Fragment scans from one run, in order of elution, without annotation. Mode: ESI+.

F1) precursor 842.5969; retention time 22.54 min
Product m/z, rel_int %
107.092, 5
133.100, 14
151.109, 11
255.217, 5
273.224, 30
301.215, 27
303.228, 12
319.226, 59
320.232, 12
321.246, 7
451.335, 11
451.406, 4
452.329, 6
469.334, 16
470.342, 9
471.333, 7
472.339, 4
487.340, 83
488.349, 31
489.356, 100
490.353, 28
491.421, 4

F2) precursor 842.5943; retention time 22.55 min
Product m/z, rel_int %
133.098, 11
151.108, 15
273.220, 23
274.224, 7
301.214, 30
302.213, 6
303.231, 5
319.227, 48
320.228, 11
321.230, 7
451.323, 14
453.340, 5
469.322, 12
470.334, 9
470.400, 5
487.343, 86
487.480, 6
488.347, 24
488.441, 9
489.354, 100
490.362, 34
491.364, 5

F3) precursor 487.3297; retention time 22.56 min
Product m/z, rel_int %
95.048, 5
105.068, 14
107.087, 7
109.098, 13
123.117, 14
127.111, 4
131.083, 7
133.101, 100
134.103, 10
143.084, 4
145.100, 18
149.060, 5
151.112, 32
152.113, 9
157.126, 4
187.146, 4
199.148, 8
255.210, 6
257.226, 6
273.224, 12
274.228, 4
301.212, 4

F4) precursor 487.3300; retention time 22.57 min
Product m/z, rel_int %
81.070, 5
105.068, 15
123.116, 18
127.111, 5
131.085, 12
133.101, 100
134.104, 11
135.120, 4
143.085, 8
145.099, 11
149.052, 8
151.111, 34
152.114, 7
159.114, 5
171.119, 11
185.135, 5
199.151, 10
255.208, 7
257.224, 7
273.222, 11
301.212, 4

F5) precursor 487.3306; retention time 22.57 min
Product m/z, rel_int %
81.067, 5
93.070, 4
95.047, 5
105.069, 11
107.084, 8
109.102, 14
123.114, 11
131.087, 10
133.101, 100
134.105, 9
143.084, 6
145.103, 8
149.058, 5
151.111, 54
159.120, 4
171.120, 7
199.147, 10
255.212, 12
257.211, 4
273.225, 12
285.247, 5
301.215, 4

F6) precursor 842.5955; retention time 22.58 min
Product m/z, rel_int %
123.121, 7
133.102, 8
151.110, 7
255.214, 5
273.222, 23
274.218, 11
285.212, 5
301.217, 23
302.222, 10
303.240, 4
319.223, 58
320.234, 10
451.314, 10
452.317, 9
469.325, 20
471.345, 5
487.339, 100
488.343, 36
489.356, 74
490.355, 28
738.641, 4
807.665, 5

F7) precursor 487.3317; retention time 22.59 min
Product m/z, rel_int %
81.070, 5
95.085, 4
105.069, 10
109.103, 8
123.117, 15
131.087, 15
133.101, 100
134.104, 7
143.084, 10
145.101, 20
147.117, 5
151.112, 35
152.111, 6
159.119, 7
171.119, 8
185.129, 5
187.142, 6
199.183, 6
255.208, 11
257.228, 4
273.224, 17
301.210, 10

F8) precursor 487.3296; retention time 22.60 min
Product m/z, rel_int %
105.072, 10
107.086, 4
109.101, 13
123.114, 13
131.092, 11
133.101, 100
134.102, 10
143.082, 5
145.098, 9
151.112, 38
152.114, 10
159.119, 7
171.117, 7
187.144, 10
199.145, 10
201.168, 5
255.206, 14
257.223, 5
273.222, 17
274.224, 4
301.212, 5

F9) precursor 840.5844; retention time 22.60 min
Product m/z, rel_int %
123.122, 10
133.107, 11
151.116, 11
255.206, 15
273.217, 32
274.222, 9
301.213, 24
303.229, 7
319.224, 51
320.228, 9
451.326, 7
467.335, 4
469.329, 17
471.320, 5
487.340, 100
488.337, 20
489.356, 50
490.339, 5
490.391, 4
619.424, 4
620.427, 4

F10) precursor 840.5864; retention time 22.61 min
Product m/z, rel_int %
97.129, 6
124.153, 6
133.103, 9
151.113, 10
185.142, 6
273.220, 54
274.220, 7
275.235, 5
301.216, 55
302.227, 7
319.227, 64
320.231, 12
451.325, 13
469.328, 17
471.348, 12
485.348, 6
487.339, 100
488.343, 30
489.359, 53
490.370, 8
490.430, 7
573.493, 5

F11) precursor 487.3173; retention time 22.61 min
Product m/z, rel_int %
91.054, 5
95.049, 6
105.068, 20
107.084, 10
123.115, 12
131.085, 14
133.102, 100
143.087, 10
145.105, 17
149.068, 6
151.113, 52
152.116, 6
157.104, 10
171.117, 5
187.153, 7
199.149, 18
219.136, 6
255.215, 13
257.230, 6
273.226, 17
274.220, 6
301.203, 6

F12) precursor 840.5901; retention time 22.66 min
Product m/z, rel_int %
123.118, 7
133.098, 8
151.112, 18
191.116, 4
255.219, 5
273.220, 20
301.217, 28
302.227, 6
318.226, 5
319.224, 52
320.228, 13
425.373, 5
451.317, 7
453.352, 4
469.335, 14
470.334, 10
471.334, 7
487.337, 100
487.510, 4
488.346, 33
489.354, 15
637.439, 4

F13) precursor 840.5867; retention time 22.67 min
Product m/z, rel_int %
123.115, 8
133.102, 7
145.098, 5
151.114, 7
255.210, 10
273.223, 25
274.228, 7
301.212, 34
319.226, 56
320.240, 9
321.228, 4
451.325, 8
469.323, 15
487.342, 100
488.348, 28
489.358, 16

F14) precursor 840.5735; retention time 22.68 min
Product m/z, rel_int %
131.086, 5
133.099, 11
143.074, 4
151.111, 17
255.210, 9
273.222, 30
274.221, 6
301.211, 23
302.221, 8
319.228, 31
320.225, 11
321.237, 5
451.317, 9
469.344, 8
469.473, 4
470.385, 6
471.364, 7
487.343, 100
487.518, 6
488.340, 36
489.357, 16
619.427, 4

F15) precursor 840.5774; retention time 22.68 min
Product m/z, rel_int %
133.101, 9
151.112, 6
255.210, 7
273.221, 18
301.215, 23
319.223, 46
320.232, 11
451.319, 7
469.331, 16
487.340, 100
488.347, 33
489.356, 7

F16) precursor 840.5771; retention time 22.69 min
Product m/z, rel_int %
123.113, 6
131.084, 6
133.101, 9
151.114, 9
255.211, 9
273.222, 28
301.217, 21
303.224, 5
319.227, 52
320.231, 16
321.246, 4
451.318, 8
469.333, 11
487.340, 100
488.346, 40
489.347, 9

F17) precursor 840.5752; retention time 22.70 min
Product m/z, rel_int %
133.102, 5
151.111, 6
255.208, 8
273.224, 24
301.217, 18
302.219, 5
302.262, 6
319.228, 52
320.225, 12
321.234, 4
451.317, 8
467.316, 4
469.328, 15
471.346, 5
487.342, 100
488.343, 34
489.351, 13

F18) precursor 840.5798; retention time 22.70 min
Product m/z, rel_int %
133.098, 6
145.100, 5
151.113, 8
255.205, 8
273.222, 26
274.228, 7
301.217, 21
302.220, 5
319.228, 42
320.226, 10
451.342, 7
469.324, 9
487.338, 100
488.344, 39
489.339, 12

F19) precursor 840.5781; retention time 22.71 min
Product m/z, rel_int %
123.117, 7
133.099, 9
151.112, 12
255.207, 10
273.216, 25
274.228, 8
301.218, 27
302.218, 11
319.225, 49
319.318, 4
320.231, 11
451.312, 10
469.318, 18
470.327, 5
487.345, 100
488.346, 40
489.355, 7

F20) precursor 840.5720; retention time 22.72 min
Product m/z, rel_int %
133.113, 8
151.110, 5
255.217, 7
273.220, 19
301.217, 29
302.221, 4
317.212, 5
319.223, 54
320.227, 10
451.329, 6
469.326, 13
487.338, 100
488.345, 36
489.354, 7
489.423, 4

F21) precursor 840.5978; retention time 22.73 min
Product m/z, rel_int %
133.100, 4
151.113, 5
255.209, 7
273.219, 26
274.227, 5
301.216, 27
302.225, 6
319.228, 36
320.238, 7
451.326, 6
451.398, 5
469.327, 12
487.339, 100
488.337, 29
489.346, 9

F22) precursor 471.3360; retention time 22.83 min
Product m/z, rel_int %
59.047, 7
81.070, 5
93.068, 9
105.070, 12
121.102, 6
133.063, 6
133.100, 100
134.104, 19
135.117, 8
151.112, 6
173.131, 5
201.162, 5
219.137, 5
257.221, 6
285.219, 7
285.250, 8

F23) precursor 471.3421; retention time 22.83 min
Product m/z, rel_int %
69.068, 6
97.107, 5
105.067, 15
106.071, 4
133.100, 100
134.105, 19
151.118, 6
191.100, 6
255.258, 4
285.283, 6
306.289, 5
453.328, 5

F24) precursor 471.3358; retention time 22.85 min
Product m/z, rel_int %
59.047, 5
91.063, 6
95.086, 4
105.070, 12
133.101, 100
134.105, 20
145.102, 6
151.108, 5
159.132, 5
167.099, 6
184.106, 5
186.106, 5
219.125, 4
235.160, 4
257.225, 6

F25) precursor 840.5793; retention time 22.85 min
Product m/z, rel_int %
133.101, 11
255.214, 8
273.221, 26
274.218, 7
301.215, 27
302.224, 5
317.201, 6
317.238, 5
319.228, 33
320.235, 9
451.301, 9
453.317, 4
467.308, 7
469.328, 18
470.334, 8
487.341, 100
488.344, 42
489.349, 13

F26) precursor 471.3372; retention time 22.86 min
Product m/z, rel_int %
59.048, 7
81.069, 5
93.070, 4
105.069, 12
107.085, 5
109.104, 5
133.101, 100
134.104, 17
145.104, 4
147.113, 5

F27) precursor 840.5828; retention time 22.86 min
Product m/z, rel_int %
133.101, 9
273.223, 27
301.217, 15
319.226, 30
320.229, 5
469.328, 8
487.344, 100
488.344, 34
489.344, 7

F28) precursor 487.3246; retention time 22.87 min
Product m/z, rel_int %
81.071, 4
93.068, 6
95.051, 6
105.070, 18
107.084, 9
109.100, 10
123.113, 7
131.087, 10
133.101, 100
134.108, 8
135.116, 5
143.085, 7
145.100, 16
151.112, 63
152.115, 6
171.117, 7
187.148, 5
199.143, 10
255.211, 14
257.219, 5
273.225, 12
274.227, 7

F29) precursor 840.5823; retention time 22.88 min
Product m/z, rel_int %
133.101, 7
273.219, 15
301.213, 11
302.227, 4
319.225, 33
320.229, 9
451.328, 6
469.332, 11
487.342, 100
488.343, 30
489.358, 7

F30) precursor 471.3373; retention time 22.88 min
Product m/z, rel_int %
59.049, 11
105.072, 12
133.102, 100
134.105, 11
201.162, 4
257.226, 4

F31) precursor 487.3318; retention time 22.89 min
Product m/z, rel_int %
105.071, 11
107.084, 8
109.102, 15
123.117, 11
131.086, 10
133.101, 100
134.104, 9
143.086, 5
145.102, 16
151.112, 46
152.115, 5
157.101, 6
171.115, 4
199.141, 8
255.209, 6
273.222, 16
301.213, 4

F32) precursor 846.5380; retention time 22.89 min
Product m/z, rel_int %
123.107, 89
341.204, 83
359.231, 100
509.335, 82
814.378, 88

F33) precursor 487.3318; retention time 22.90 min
Product m/z, rel_int %
93.070, 4
95.048, 5
105.071, 11
107.086, 11
109.101, 13
111.126, 5
123.115, 14
127.110, 5
131.085, 13
133.101, 100
134.105, 21
143.087, 6
145.102, 15
151.112, 56
152.127, 5
171.114, 4
187.147, 5
199.153, 5
255.204, 10
257.220, 4
273.225, 20
301.204, 5

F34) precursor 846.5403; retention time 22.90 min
Product m/z, rel_int %
160.119, 38
359.211, 51
364.211, 53
509.323, 100

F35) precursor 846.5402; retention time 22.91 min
Product m/z, rel_int %
273.225, 60
341.243, 100
359.210, 89
509.315, 92
510.323, 89

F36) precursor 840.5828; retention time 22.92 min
Product m/z, rel_int %
133.100, 6
151.111, 5
255.209, 5
273.221, 16
301.214, 17
319.228, 26
320.228, 4
451.323, 4
469.328, 10
487.343, 100
488.344, 33
489.342, 6

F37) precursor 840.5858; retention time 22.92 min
Product m/z, rel_int %
133.101, 7
151.109, 6
273.220, 17
274.224, 6
301.214, 18
302.216, 4
319.227, 34
320.237, 5
451.321, 5
469.330, 10
470.329, 4
487.341, 100
488.345, 35
489.355, 7

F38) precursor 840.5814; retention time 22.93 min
Product m/z, rel_int %
133.099, 6
151.111, 5
255.207, 4
273.221, 14
301.214, 20
319.226, 31
320.233, 5
451.316, 4
469.329, 10
487.342, 100
488.343, 36
489.345, 8

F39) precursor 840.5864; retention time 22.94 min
Product m/z, rel_int %
133.100, 7
151.111, 8
255.207, 5
273.219, 17
274.231, 4
301.215, 19
319.225, 27
320.230, 8
451.316, 7
469.332, 8
487.341, 100
488.343, 29
489.355, 6

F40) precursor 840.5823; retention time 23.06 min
Product m/z, rel_int %
123.116, 8
133.100, 11
151.112, 63
255.214, 20
273.221, 43
274.225, 6
301.213, 46
302.223, 11
319.223, 100
319.333, 7
320.229, 16
321.230, 8
451.320, 10
469.325, 30
470.335, 10
487.340, 58
488.344, 29
619.428, 40
620.437, 18
620.512, 16
637.432, 8
637.515, 7

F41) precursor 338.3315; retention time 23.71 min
Product m/z, rel_int %
69.070, 69
71.084, 53
79.053, 15
81.068, 41
83.085, 100
85.099, 37
86.061, 21
95.085, 40
96.085, 21
97.064, 21
97.101, 86
100.076, 43
107.086, 18
109.100, 39
111.080, 39
111.116, 40
114.091, 36
121.103, 29
125.101, 21
128.107, 29
135.117, 38
139.109, 16

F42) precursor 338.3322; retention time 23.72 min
Product m/z, rel_int %
69.070, 76
71.085, 38
81.069, 32
83.085, 66
85.099, 27
86.061, 15
93.071, 18
95.085, 40
97.101, 100
100.076, 38
107.086, 15
109.100, 26
111.081, 27
111.117, 28
114.092, 27
121.103, 22
123.115, 14
125.096, 20
128.108, 17
135.116, 32
149.132, 13
163.148, 12

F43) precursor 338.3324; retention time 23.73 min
Product m/z, rel_int %
69.071, 87
71.086, 44
81.069, 39
83.085, 100
85.101, 24
86.062, 20
93.071, 19
95.086, 48
97.065, 32
97.101, 94
100.077, 36
109.102, 30
111.080, 27
111.116, 34
114.092, 39
121.101, 29
123.116, 19
125.097, 16
128.104, 27
135.117, 39
149.131, 23
163.148, 17

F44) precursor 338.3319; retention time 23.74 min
Product m/z, rel_int %
67.053, 19
69.070, 90
71.085, 44
81.069, 55
83.086, 97
85.101, 37
86.062, 19
93.069, 26
95.086, 58
97.066, 29
97.101, 100
100.075, 37
107.086, 22
109.100, 24
111.079, 26
111.117, 38
114.091, 46
121.102, 29
125.097, 21
128.106, 23
135.116, 29
149.135, 22

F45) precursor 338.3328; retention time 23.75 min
Product m/z, rel_int %
67.055, 15
69.070, 74
71.084, 34
81.069, 42
83.085, 100
85.101, 21
86.061, 21
93.070, 19
95.085, 43
97.065, 32
97.100, 73
100.075, 35
107.087, 16
109.101, 36
111.079, 32
111.116, 34
114.092, 33
121.103, 27
125.099, 16
128.108, 17
135.116, 43
149.131, 24

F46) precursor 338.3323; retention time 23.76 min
Product m/z, rel_int %
69.070, 94
71.085, 51
81.069, 38
83.085, 100
85.100, 20
86.061, 17
93.070, 18
95.086, 43
97.065, 21
97.101, 83
98.104, 15
100.076, 38
109.100, 31
111.080, 25
111.117, 37
114.092, 33
121.102, 38
125.096, 24
128.107, 29
135.116, 30
139.111, 19
149.132, 17

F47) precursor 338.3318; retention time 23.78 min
Product m/z, rel_int %
69.070, 87
71.086, 37
81.069, 33
83.086, 100
85.100, 26
86.059, 22
93.069, 15
95.084, 40
97.066, 33
97.101, 86
100.076, 41
107.084, 18
109.103, 29
111.081, 32
111.117, 32
114.092, 39
121.102, 32
123.117, 15
125.098, 17
128.107, 16
135.118, 18
163.146, 16

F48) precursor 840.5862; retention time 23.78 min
Product m/z, rel_int %
133.100, 27
151.108, 9
152.122, 6
255.214, 6
273.224, 18
301.222, 26
319.224, 48
320.229, 8
321.248, 5
376.897, 7
469.333, 28
470.339, 14
487.343, 100
488.355, 35
489.350, 10
805.569, 9
806.545, 6

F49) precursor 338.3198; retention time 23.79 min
Product m/z, rel_int %
67.055, 19
69.069, 88
71.086, 40
81.069, 60
83.086, 92
85.101, 24
86.063, 21
93.069, 20
95.088, 37
97.065, 25
97.100, 100
100.076, 49
107.087, 22
109.102, 40
111.116, 37
114.090, 25
121.100, 23
125.095, 17
128.106, 28
135.117, 35
139.113, 18
156.138, 19

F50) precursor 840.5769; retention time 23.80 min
Product m/z, rel_int %
133.100, 19
151.112, 9
255.208, 4
255.871, 4
273.221, 25
301.218, 24
302.220, 4
319.224, 36
320.236, 5
451.330, 5
469.335, 23
470.339, 12
487.347, 100
488.344, 28
489.347, 5
620.422, 4

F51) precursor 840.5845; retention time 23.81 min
Product m/z, rel_int %
133.101, 30
151.107, 6
255.208, 5
273.219, 19
274.226, 5
301.214, 19
319.223, 37
320.221, 9
469.321, 22
470.340, 7
471.404, 4
487.341, 100
488.344, 22
489.349, 5

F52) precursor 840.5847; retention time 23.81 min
Product m/z, rel_int %
133.099, 24
151.114, 12
152.115, 5
255.217, 6
273.223, 16
301.221, 15
301.323, 4
302.223, 7
319.226, 54
320.234, 9
337.235, 6
451.322, 5
469.335, 24
470.330, 5
470.440, 4
487.340, 100
488.349, 46
489.359, 4
638.769, 4
805.559, 6
806.585, 4

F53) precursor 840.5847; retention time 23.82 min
Product m/z, rel_int %
133.100, 26
151.116, 10
273.218, 12
301.216, 23
302.243, 4
319.227, 39
320.213, 8
451.405, 4
467.346, 4
469.326, 20
470.330, 10
487.342, 100
488.347, 36
489.340, 7
805.507, 4

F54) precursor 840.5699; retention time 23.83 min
Product m/z, rel_int %
109.097, 6
133.102, 16
134.105, 5
151.110, 6
151.136, 7
255.218, 7
273.224, 31
274.226, 7
301.218, 18
302.230, 5
319.229, 47
320.229, 13
434.312, 5
469.340, 18
470.325, 10
487.347, 100
488.342, 26
489.361, 6
805.547, 5

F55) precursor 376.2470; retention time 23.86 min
Product m/z, rel_int %
209.125, 100
211.166, 49
292.200, 90
293.183, 45
302.197, 98
358.248, 71

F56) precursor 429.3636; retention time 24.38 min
Product m/z, rel_int %
81.069, 50
85.115, 32
95.088, 40
97.099, 43
109.099, 100
135.117, 46
136.122, 42
149.129, 40
155.099, 36
163.121, 32
175.110, 39
175.146, 47
187.142, 32
217.163, 32
261.191, 34
271.202, 43
303.266, 32
337.272, 33
383.446, 32
393.347, 36
411.358, 84
412.346, 44

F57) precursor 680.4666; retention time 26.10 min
Product m/z, rel_int %
354.844, 8
551.330, 8
607.381, 27
608.380, 22
663.452, 100
663.704, 7
664.449, 52
665.430, 9
665.534, 6
666.507, 7

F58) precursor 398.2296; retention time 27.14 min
Product m/z, rel_int %
167.062, 100
379.261, 87

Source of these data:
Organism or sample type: Eremophila cuneifolia
Mass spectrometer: micrOTOF-Q II
Study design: Leaf extracts of 291 species and subspecies of the plant tribe Myoporeae, mainly Eremophila, were profiled by untargeted LC-MS/MS to build a molecular network of chemical diversity. Samples are grouped by phylogenetic clade, leaf traits, pollination, distribution and traditional use. Pooled QC samples are included.
This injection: setting: eremean; phylogenetic clade: h11; material: leaf extract
Data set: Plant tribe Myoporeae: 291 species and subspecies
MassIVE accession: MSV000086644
